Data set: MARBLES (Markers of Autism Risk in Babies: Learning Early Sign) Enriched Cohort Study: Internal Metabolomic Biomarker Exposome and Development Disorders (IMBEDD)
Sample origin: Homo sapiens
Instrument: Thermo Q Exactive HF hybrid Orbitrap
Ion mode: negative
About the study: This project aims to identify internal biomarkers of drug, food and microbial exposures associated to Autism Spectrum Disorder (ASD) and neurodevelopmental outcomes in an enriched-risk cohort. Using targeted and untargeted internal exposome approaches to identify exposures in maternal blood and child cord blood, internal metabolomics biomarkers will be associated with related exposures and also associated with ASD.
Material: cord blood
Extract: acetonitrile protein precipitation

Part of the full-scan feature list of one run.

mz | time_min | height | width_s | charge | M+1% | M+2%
427.180 | 0.72 | 5.7e6 | 7 | 1 | 25 | -
513.289 | 0.72 | 2.1e6 | 5 | - | - | -
306.919 | 0.72 | 1.5e6 | 4 | - | - | -
117.298 | 0.72 | 1.3e6 | 2 | - | - | -
252.947 | 0.72 | 1.1e6 | 4 | - | - | -
369.174 | 0.72 | 1.1e6 | 5 | - | - | -
320.935 | 0.72 | 9.5e5 | 5 | - | - | -
183.103 | 0.72 | 7.5e5 | 3 | - | - | -
154.058 | 0.72 | 5.9e5 | 6 | - | - | -
381.138 | 0.72 | 5.9e5 | 4 | - | - | -
235.009 | 0.72 | 5.3e5 | 3 | - | - | -
336.909 | 0.72 | 5.3e5 | 2 | - | - | -
331.130 | 0.72 | 4.6e5 | 6 | - | - | -
292.987 | 0.72 | 4.2e5 | 3 | - | - | -
380.852 | 0.72 | 4.0e5 | 3 | - | - | -
511.273 | 0.73 | 3.1e6 | 3 | 1 | 32 | -
238.932 | 0.73 | 2.1e6 | 4 | - | - | -
509.276 | 0.73 | 1.3e6 | 4 | 1 | 38 | -
135.031 | 0.73 | 1.2e6 | 7 | - | - | -
505.226 | 0.73 | 1.2e6 | 3 | 1 | 36 | -
254.906 | 0.73 | 8.3e5 | 4 | - | - | -
631.243 | 0.73 | 6.3e5 | 3 | - | - | -
286.124 | 0.73 | 5.2e5 | 4 | - | - | -
313.120 | 0.73 | 4.5e5 | 4 | - | - | -
185.076 | 0.73 | 8.2e6 | 6 | - | - | -
252.110 | 0.73 | 3.0e6 | 3 | 2 | 40 | -
285.989 | 0.73 | 9.5e5 | 6 | - | - | -
148.044 | 0.73 | 8.9e5 | 7 | - | - | -
514.284 | 0.73 | 8.4e5 | 5 | 1 | 39 | -
322.893 | 0.73 | 7.4e5 | 4 | - | - | -
161.046 | 0.73 | 6.8e5 | 7 | - | - | -
512.295 | 0.73 | 4.3e5 | 3 | - | - | -
179.056 | 0.73 | 6.8e6 | 7 | - | - | -
130.087 | 0.73 | 6.3e6 | 6 | 1 | 7 | -
255.133 | 0.73 | 3.6e6 | 3 | 2 | 34 | -
414.204 | 0.73 | 2.5e6 | 5 | - | - | -
198.075 | 0.73 | 1.4e6 | 5 | - | - | -
230.079 | 0.73 | 1.4e6 | 7 | - | - | -
527.268 | 0.73 | 1.3e6 | 6 | - | - | -
112.052 | 0.73 | 9.8e5 | 5 | - | - | -
114.056 | 0.73 | 9.5e5 | 5 | - | - | -
164.957 | 0.73 | 7.4e5 | 5 | - | - | -
331.995 | 0.73 | 6.6e5 | 4 | - | - | -
417.222 | 0.73 | 5.2e5 | 3 | - | - | -
307.065 | 0.73 | 4.9e5 | 5 | - | - | -
156.028 | 0.73 | 4.8e5 | 4 | - | - | -
229.054 | 0.73 | 4.5e5 | 3 | - | - | -
390.881 | 0.73 | 4.5e5 | 2 | - | - | -
411.185 | 0.74 | 1.9e7 | 6 | 1 | 23 | 4
203.083 | 0.74 | 5.5e6 | 6 | 1 | 13 | -
180.067 | 0.74 | 2.1e6 | 7 | 1 | 13 | -
495.296 | 0.74 | 2.0e6 | 4 | - | - | -
115.077 | 0.74 | 1.8e6 | 3 | - | - | -
299.069 | 0.74 | 1.8e6 | 5 | - | - | -
351.013 | 0.74 | 1.2e6 | 2 | - | - | -
409.169 | 0.74 | 1.1e6 | 4 | - | - | -
184.059 | 0.74 | 6.7e5 | 4 | - | - | -
349.112 | 0.74 | 6.4e5 | 4 | - | - | -
279.117 | 0.74 | 6.0e5 | 6 | - | - | -
347.085 | 0.74 | 4.8e5 | 1 | - | - | -
266.062 | 0.74 | 4.5e5 | 5 | - | - | -
289.068 | 0.74 | 4.4e5 | 4 | - | - | -
507.260 | 0.74 | 4.4e5 | 2 | - | - | -
163.077 | 0.74 | 4.3e5 | 2 | - | - | -
316.171 | 0.74 | 4.0e5 | 5 | - | - | -
225.062 | 0.74 | 1.3e7 | 7 | - | - | -
368.162 | 0.74 | 3.1e6 | 4 | 1 | 10 | -
180.973 | 0.74 | 3.0e6 | 3 | - | - | -
116.072 | 0.74 | 2.7e6 | 6 | - | - | -
181.064 | 0.74 | 1.7e6 | 5 | - | - | -
117.299 | 0.74 | 1.1e6 | 2 | - | - | -
117.258 | 0.74 | 8.5e5 | 2 | - | - | -
88.040 | 0.74 | 8.4e5 | 6 | - | - | -
184.073 | 0.74 | 8.1e5 | 7 | - | - | -
186.039 | 0.74 | 7.4e5 | 5 | - | - | -
369.155 | 0.74 | 7.3e5 | 4 | - | - | -
213.049 | 0.74 | 6.0e5 | 6 | - | - | -
514.293 | 0.74 | 5.1e5 | 4 | - | - | -
293.132 | 0.74 | 4.8e5 | 4 | - | - | -
388.922 | 0.74 | 4.1e5 | 2 | - | - | -
231.082 | 0.75 | 1.8e7 | 7 | - | - | -
164.072 | 0.75 | 4.4e6 | 6 | 1 | 10 | -
117.279 | 0.75 | 2.2e6 | 1 | - | - | -
187.134 | 0.75 | 1.1e6 | 4 | - | - | -
92.035 | 0.75 | 7.0e5 | 7 | - | - | -
313.085 | 0.75 | 7.0e5 | 4 | - | - | -
149.055 | 0.75 | 5.0e5 | 5 | - | - | -
374.907 | 0.75 | 5.0e5 | 3 | - | - | -
280.124 | 0.75 | 1.9e6 | 5 | 2 | 27 | -
245.097 | 0.75 | 1.3e6 | 6 | - | - | -
267.124 | 0.75 | 1.3e6 | 3 | 1 | 17 | -
209.067 | 0.75 | 1.2e6 | 7 | - | - | -
496.300 | 0.75 | 6.9e5 | 4 | - | - | -
180.060 | 0.75 | 4.6e5 | 6 | - | - | -
112.986 | 0.76 | 1.9e7 | 4 | - | - | -
367.159 | 0.76 | 1.6e7 | 5 | - | - | -
453.232 | 0.76 | 2.2e6 | 3 | 1 | 25 | -
255.114 | 0.76 | 1.3e6 | 5 | - | - | -
398.209 | 0.76 | 1.1e6 | 6 | - | - | -
167.066 | 0.76 | 8.9e5 | 6 | - | - | -
